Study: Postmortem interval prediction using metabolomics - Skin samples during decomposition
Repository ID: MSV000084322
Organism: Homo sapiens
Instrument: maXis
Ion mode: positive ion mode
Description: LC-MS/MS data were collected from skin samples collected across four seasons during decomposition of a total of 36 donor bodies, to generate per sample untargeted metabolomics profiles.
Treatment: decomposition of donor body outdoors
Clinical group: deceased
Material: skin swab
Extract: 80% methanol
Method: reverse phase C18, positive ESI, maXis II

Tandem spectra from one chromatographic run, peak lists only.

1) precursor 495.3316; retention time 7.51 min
495.3288   100%;
493.3369   28%;
201.1498   21%;
337.2732   18%;
321.2690   16%;
492.3358   12%;
215.1315   11%;
213.1491   10%;
207.1026   9%;
339.2851   9%;
479.3751   9%;
324.2628   9%;
477.3539   8%;
477.3275   8%

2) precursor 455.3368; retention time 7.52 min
455.3355   100%;
438.3430   13%;
200.0969   12%;
142.0671   11%;
145.0867   11%;
453.3031   11%;
128.0826   10%;
171.1338   10%;
453.3704   10%;
265.2426   10%;
277.1297   10%;
143.0735   9%;
172.1443   9%;
158.1301   9%

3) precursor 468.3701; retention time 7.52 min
188.1273   100%;
154.1233   51%;
155.0991   18%;
468.3693   17%;
184.1332   17%;
173.1169   13%;
123.0878   12%;
453.3546   11%;
95.0834   11%;
448.3755   11%;
109.1056   10%;
466.3457   9%;
115.0643   9%;
170.1167   8%

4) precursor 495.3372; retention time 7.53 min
493.3388   100%;
215.1215   56%;
216.1686   45%;
295.2190   41%;
179.1098   34%;
201.1476   32%;
455.3312   31%;
213.1091   31%;
337.2705   28%;
492.3562   28%;
125.0434   28%;
158.0861   26%;
457.3486   26%;
227.1544   25%

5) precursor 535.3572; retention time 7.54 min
535.3557   100%;
533.3431   34%;
306.2037   10%;
532.3743   6%;
255.1542   6%;
221.1126   6%;
175.0739   5%;
257.1657   5%;
481.3817   4%;
496.3560   4%;
200.1452   4%;
476.3615   4%;
169.0824   4%;
227.0370   4%

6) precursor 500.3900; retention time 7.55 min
170.1200   100%;
483.3839   71%;
313.2754   56%;
482.3983   49%;
244.1604   49%;
339.2948   44%;
185.1633   43%;
227.1159   40%;
207.0956   38%;
185.1190   37%;
498.3704   36%;
297.2493   34%;
482.3349   33%;
253.1470   30%

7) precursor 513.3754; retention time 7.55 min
215.1236   100%;
339.2910   47%;
494.3904   30%;
321.2744   21%;
495.3702   20%;
263.2427   17%;
477.3678   16%;
496.3613   16%;
511.3422   14%;
494.3321   14%;
213.1156   13%;
216.1232   12%;
139.0595   11%;
496.3905   11%

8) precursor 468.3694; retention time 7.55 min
154.1233   100%;
188.1230   96%;
338.3128   45%;
186.1180   38%;
466.3795   36%;
338.2601   33%;
115.0676   32%;
129.0545   32%;
97.0637   31%;
321.2975   31%;
433.3710   31%;
149.0639   30%;
154.0867   29%;
452.3608   28%

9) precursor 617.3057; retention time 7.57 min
617.3041   100%;
315.0984   15%;
615.4926   14%;
615.4452   14%;
259.0334   11%;
269.1350   8%;
614.4250   7%;
389.1737   7%;
337.1115   6%;
331.0825   5%;
338.1175   4%;
293.2216   4%;
170.1168   4%;
597.4449   4%

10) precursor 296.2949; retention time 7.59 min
257.2469   100%;
239.2350   57%;
296.2934   53%;
275.2581   33%;
277.2075   10%;
279.2380   9%;
183.1366   8%;
135.1208   7%;
95.0847   7%;
141.1303   7%;
239.1734   5%;
109.1033   5%;
279.2129   5%;
123.1225   5%

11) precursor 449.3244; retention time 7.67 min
449.3222   100%;
447.3079   8%;
447.3537   7%;
129.0896   4%;
303.2326   4%;
413.3097   4%;
308.2195   3%;
279.2256   3%;
167.0709   3%;
167.0986   2%;
195.1019   2%;
263.1969   2%;
265.1487   2%;
99.0856   2%

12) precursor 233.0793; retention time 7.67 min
233.0755   100%;
151.1532   9%;
97.9039   8%;
214.1314   6%

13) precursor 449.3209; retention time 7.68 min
449.3224   100%;
447.3195   11%;
280.2688   3%;
167.1085   3%;
304.2460   3%;
297.1371   3%;
133.0845   3%;
301.2108   3%;
277.2151   3%;
221.1274   3%;
89.0353   3%;
129.0978   3%;
245.2277   3%;
155.1038   3%

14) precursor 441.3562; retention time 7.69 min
441.3524   100%;
313.2738   26%;
421.3125   16%;
97.1085   16%;
163.1130   15%;
425.3425   15%;
353.2755   13%;
439.3348   13%;
279.2112   13%;
95.0860   12%;
265.2074   12%;
323.2472   12%;
235.2396   12%;
398.3511   10%

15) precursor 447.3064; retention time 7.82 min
447.3061   100%;
303.2296   45%;
445.2362   17%;
304.2259   9%;
275.1880   9%;
445.3675   7%;
389.1577   5%;
167.0695   4%;
167.1191   4%;
319.2110   4%;
167.1027   4%;
166.1375   4%;
409.3837   3%;
303.1679   3%

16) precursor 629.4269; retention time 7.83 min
213.1127   100%;
227.1254   83%;
373.1841   71%;
469.3481   59%;
611.4135   55%;
355.1796   52%;
629.4321   49%;
199.0972   48%;
455.3340   45%;
313.2669   22%;
143.0743   22%;
627.3868   20%;
175.0963   19%;
373.1208   19%

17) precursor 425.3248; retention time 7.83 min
279.2325   100%;
129.0891   97%;
337.2733   65%;
425.3228   64%;
264.2621   45%;
407.3411   33%;
423.2903   31%;
167.1058   26%;
408.3605   26%;
387.3464   23%;
237.0549   23%;
265.2831   22%;
410.2960   22%;
261.2071   22%

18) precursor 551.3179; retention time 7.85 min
551.3242   100%;
549.3797   88%;
495.2574   7%;
339.2954   7%;
477.2450   5%;
239.2273   5%;
548.3557   5%;
279.2323   5%;
548.4420   5%;
165.0909   5%;
531.3766   5%;
277.2066   5%;
296.2148   5%;
548.2730   5%

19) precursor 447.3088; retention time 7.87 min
447.3092   100%;
303.2264   66%;
304.2366   25%;
445.2222   14%;
445.3719   8%;
167.0716   8%;
275.1931   7%;
445.3191   6%;
389.1696   5%;
276.2069   4%;
176.1335   4%;
301.1878   4%;
95.0855   4%;
191.1604   4%

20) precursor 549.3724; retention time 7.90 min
549.3683   100%;
547.3560   37%;
547.3231   26%;
253.1424   17%;
235.0970   15%;
279.2363   13%;
249.2261   10%;
321.2867   9%;
267.1241   8%;
222.1567   8%;
253.2228   8%;
283.2050   8%;
450.2403   8%;
360.2995   8%

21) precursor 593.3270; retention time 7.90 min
593.3315   100%;
591.4401   79%;
590.4038   43%;
575.4394   40%;
293.2143   39%;
279.2363   39%;
277.2181   36%;
537.2344   31%;
171.0896   30%;
295.2164   29%;
297.2456   28%;
189.1180   23%;
291.1991   23%;
259.2090   22%

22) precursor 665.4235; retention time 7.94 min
665.4182   100%;
663.4623   19%;
663.4085   18%;
505.3475   6%;
337.2775   6%;
227.1276   6%;
662.4058   6%;
662.4614   5%;
295.2390   4%;
275.1992   4%;
411.1967   4%;
477.3144   4%;
507.3587   3%;
478.2948   3%

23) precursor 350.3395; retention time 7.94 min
350.3370   100%;
292.2622   19%;
95.0858   19%;
88.1174   15%;
160.1153   14%;
240.2538   14%;
332.1960   13%;
198.1868   12%;
210.1824   12%;
184.1679   11%;
334.3149   11%;
97.0968   11%;
204.1690   9%;
245.2306   8%

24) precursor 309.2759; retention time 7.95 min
143.1040   100%;
245.2196   93%;
171.0756   86%;
239.2077   81%;
293.2043   79%;
273.2671   57%;
81.0700   56%;
249.2248   56%;
291.2617   53%;
291.2023   52%;
292.2285   52%;
264.2323   47%;
204.1784   46%;
171.1379   45%

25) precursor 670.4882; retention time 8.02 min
170.1122   100%;
227.1268   69%;
213.1118   68%;
414.2596   44%;
407.2022   41%;
667.4998   40%;
387.2012   36%;
483.3796   34%;
313.2710   27%;
114.0957   25%;
496.3996   24%;
652.4464   24%;
653.4782   24%;
415.2266   22%

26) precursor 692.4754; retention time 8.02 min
689.5054   100%;
690.4892   92%;
95.0845   29%;
241.1874   27%;
337.2361   26%;
690.3568   25%;
339.2953   24%;
689.3145   24%;
169.1147   23%;
376.2539   21%;
227.1306   21%;
414.2421   21%;
111.0477   20%;
170.1245   20%

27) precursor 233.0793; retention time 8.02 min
233.0819   100%;
200.8194   11%;
83.0486   4%

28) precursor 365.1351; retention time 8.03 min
365.1326   100%;
363.2847   68%;
363.2242   4%;
243.0872   4%;
244.0902   4%;
145.1040   4%;
245.2277   4%;
161.1308   4%;
81.0680   3%;
209.1139   3%;
175.1456   3%;
226.2197   3%;
119.0826   3%;
231.2169   3%

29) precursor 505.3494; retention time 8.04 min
505.3431   100%;
361.2651   51%;
362.2838   12%;
503.3593   12%;
262.2003   11%;
253.1774   9%;
321.2775   8%;
247.0651   8%;
247.1398   8%;
466.3341   8%;
336.1915   7%;
123.1165   7%;
362.2429   7%;
213.1630   7%

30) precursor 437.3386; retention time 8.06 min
437.3410   100%;
435.2987   7%;
419.3250   4%;
155.1015   3%;
171.1183   3%;
123.0896   3%;
295.2186   3%;
265.2495   3%;
353.2688   3%;
282.1630   2%;
301.2258   2%;
111.0033   2%;
235.1897   2%;
237.1678   2%

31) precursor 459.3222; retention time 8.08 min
459.3255   100%;
303.2295   8%;
457.3336   6%;
285.1758   5%;
441.3872   5%;
181.0564   4%;
440.3636   4%;
83.0734   4%;
252.0955   4%;
259.2397   4%;
297.2896   4%;
328.2707   4%;
179.0622   4%;
304.2440   4%

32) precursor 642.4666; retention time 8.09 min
170.1149   100%;
341.1974   91%;
245.1405   87%;
359.2090   63%;
297.2659   62%;
189.1086   52%;
227.1330   48%;
642.4638   48%;
228.1382   42%;
313.2706   42%;
625.4405   38%;
481.3524   38%;
324.1931   37%;
495.3659   35%

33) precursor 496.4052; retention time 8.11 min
323.2849   100%;
214.1431   77%;
494.3974   49%;
265.2426   47%;
476.3688   47%;
493.3101   44%;
156.1027   41%;
125.0576   40%;
297.2779   40%;
493.3554   40%;
481.3754   38%;
339.2888   37%;
477.3703   35%;
175.0657   31%

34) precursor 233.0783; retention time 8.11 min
233.0761   100%;
122.1003   9%

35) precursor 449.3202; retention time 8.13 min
449.3223   100%;
447.3349   13%;
447.2976   7%;
196.1376   7%;
433.3464   7%;
195.1480   5%;
339.2260   5%;
245.2349   5%;
168.1062   5%;
208.1441   4%;
172.1664   4%;
184.1429   4%;
429.3959   4%;
434.4007   4%

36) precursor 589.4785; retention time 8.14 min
589.4743   100%;
587.3878   84%;
587.4357   36%;
293.2108   23%;
587.3348   22%;
571.4519   14%;
255.2110   13%;
291.1902   13%;
478.4000   13%;
199.1403   12%;
442.3385   12%;
358.0973   12%;
238.2007   11%;
405.3199   11%

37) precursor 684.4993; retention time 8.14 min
227.1292   100%;
684.5093   100%;
428.2622   85%;
665.4704   69%;
198.1462   51%;
682.4729   47%;
170.1198   43%;
184.1146   43%;
184.1289   42%;
171.1055   41%;
413.2089   37%;
213.1071   37%;
212.1284   36%;
469.3553   35%

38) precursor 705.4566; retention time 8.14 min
703.4759   100%;
449.2784   42%;
291.1918   33%;
252.1263   31%;
390.2996   31%;
448.2704   29%;
702.4427   29%;
349.1768   28%;
449.2265   27%;
685.4958   26%;
563.3860   26%;
409.2315   26%;
230.0397   24%;
576.4021   24%

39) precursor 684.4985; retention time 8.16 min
684.5059   100%;
401.2147   96%;
665.4535   83%;
184.1299   78%;
227.1276   66%;
682.4604   63%;
323.2675   58%;
481.3465   52%;
157.1041   49%;
170.1109   47%;
213.1040   45%;
267.1971   44%;
262.2141   43%;
667.5225   43%

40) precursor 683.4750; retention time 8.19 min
680.4370   100%;
503.3225   84%;
681.4814   83%;
309.2443   67%;
227.1260   67%;
665.4700   64%;
109.1037   62%;
469.3535   62%;
667.4734   61%;
275.1940   55%;
647.4454   55%;
277.2155   49%;
313.2809   47%;
402.1658   47%

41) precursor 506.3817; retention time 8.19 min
250.1364   100%;
213.1449   99%;
229.1493   95%;
249.1444   93%;
504.3754   80%;
158.0966   78%;
150.1140   77%;
245.2221   77%;
207.1070   75%;
109.0701   74%;
489.3421   71%;
224.0947   66%;
142.1238   65%;
171.1112   62%

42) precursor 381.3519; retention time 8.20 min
147.1162   100%;
159.1100   85%;
91.0530   76%;
176.1453   63%;
199.1523   49%;
160.1251   46%;
105.0667   45%;
110.1082   45%;
127.0777   44%;
137.1358   41%;
242.2480   40%;
217.1776   37%;
227.1758   37%;
242.2216   37%

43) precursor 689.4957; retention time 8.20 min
689.4972   100%;
687.4803   55%;
326.3400   32%;
409.2623   14%;
175.1349   10%;
250.1958   10%;
117.0939   10%;
687.3884   10%;
407.2336   10%;
260.2190   9%;
365.1346   9%;
288.1951   9%;
686.4553   9%;
483.3748   9%

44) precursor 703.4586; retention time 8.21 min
703.4510   100%;
700.5005   28%;
701.4863   24%;
701.4492   24%;
447.2123   20%;
365.1271   18%;
361.1621   17%;
701.3871   17%;
175.1003   16%;
221.0790   14%;
449.2913   13%;
447.2596   12%;
403.2596   11%;
113.1005   11%

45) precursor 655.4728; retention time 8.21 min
326.3407   100%;
327.3443   70%;
373.2285   40%;
339.2807   35%;
213.1130   34%;
355.2084   30%;
637.4700   28%;
337.2741   26%;
327.3061   25%;
637.4155   24%;
227.1353   20%;
653.4722   18%;
507.2601   17%;
170.1164   16%

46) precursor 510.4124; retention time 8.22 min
228.1617   100%;
170.1171   89%;
323.2955   69%;
510.4118   46%;
196.1669   34%;
324.2995   33%;
508.3789   32%;
339.2785   21%;
246.1679   18%;
263.2282   17%;
230.1576   17%;
171.1240   16%;
155.1301   15%;
199.1154   15%

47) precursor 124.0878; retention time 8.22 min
124.0862   100%;
123.8562   13%;
124.0236   6%;
124.5730   5%

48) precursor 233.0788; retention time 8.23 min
233.0809   100%;
233.0405   31%;
233.1407   7%

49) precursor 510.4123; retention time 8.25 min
228.1546   100%;
323.2909   91%;
170.1161   64%;
510.4128   47%;
324.2940   40%;
507.3688   33%;
229.1583   30%;
508.3717   26%;
508.4141   23%;
196.1711   22%;
167.1076   17%;
171.1193   16%;
339.2870   15%;
228.1020   13%

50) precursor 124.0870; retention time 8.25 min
124.0849   100%;
124.2818   7%

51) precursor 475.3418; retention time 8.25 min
303.2278   100%;
304.2384   13%;
195.0989   7%;
303.1523   6%;
238.1126   5%;
215.1158   5%;
385.3520   5%;
175.0945   4%;
287.2392   4%;
297.2731   4%;
196.1051   4%;
193.0919   4%;
141.0874   3%;
305.1815   3%

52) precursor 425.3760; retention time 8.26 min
425.3708   100%;
205.1940   44%;
189.1610   33%;
407.3722   29%;
329.2793   28%;
271.2452   18%;
217.1920   18%;
201.1637   17%;
191.1859   17%;
207.1754   15%;
269.2177   15%;
219.2067   14%;
423.3487   13%;
109.1012   13%

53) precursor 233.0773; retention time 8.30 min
233.0789   100%

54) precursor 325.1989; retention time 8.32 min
325.1966   100%;
211.0772   17%;
265.1879   14%;
256.2650   10%;
257.2642   10%;
285.2813   8%;
136.1295   7%;
323.3015   6%;
205.1403   5%

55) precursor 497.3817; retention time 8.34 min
215.1269   100%;
323.2890   85%;
242.1758   77%;
184.1246   62%;
479.3768   48%;
297.2719   42%;
95.0825   34%;
216.1383   33%;
324.2997   26%;
479.3314   24%;
86.0900   20%;
311.2667   19%;
480.3748   19%;
495.4028   18%

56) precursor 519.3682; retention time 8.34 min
519.3620   100%;
517.3557   36%;
517.3126   20%;
240.1645   18%;
291.1940   15%;
517.3929   15%;
185.1655   13%;
503.3236   12%;
192.1314   12%;
237.1543   12%;
143.1037   11%;
222.1504   11%;
492.2892   11%;
238.0954   11%

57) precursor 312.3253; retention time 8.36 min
312.3240   100%;
88.0771   4%;
102.0888   3%;
99.0504   3%;
310.2562   3%;
293.1991   3%;
277.1960   2%;
139.0974   2%;
189.1166   2%;
284.2880   2%;
309.2372   2%;
310.2864   2%;
100.0728   2%;
180.9057   2%

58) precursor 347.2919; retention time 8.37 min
347.2904   100%;
105.0330   12%;
247.2143   10%;
175.9886   9%;
177.1633   9%;
302.2798   8%;
128.8872   6%;
305.1331   2%

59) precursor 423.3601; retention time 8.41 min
327.2682   100%;
313.2556   37%;
339.2689   36%;
328.2739   32%;
273.2529   31%;
205.1753   31%;
282.2251   29%;
204.1385   28%;
219.1758   27%;
173.1271   26%;
245.1861   26%;
283.2061   25%;
170.1643   25%;
218.1841   25%

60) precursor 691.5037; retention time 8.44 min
691.5045   100%;
689.4996   46%;
689.4501   40%;
365.3050   14%;
688.4756   14%;
121.1006   13%;
229.0328   12%;
429.1677   11%;
421.2259   10%;
407.2355   10%;
337.2145   9%;
233.1755   8%;
559.3654   8%;
671.4775   8%
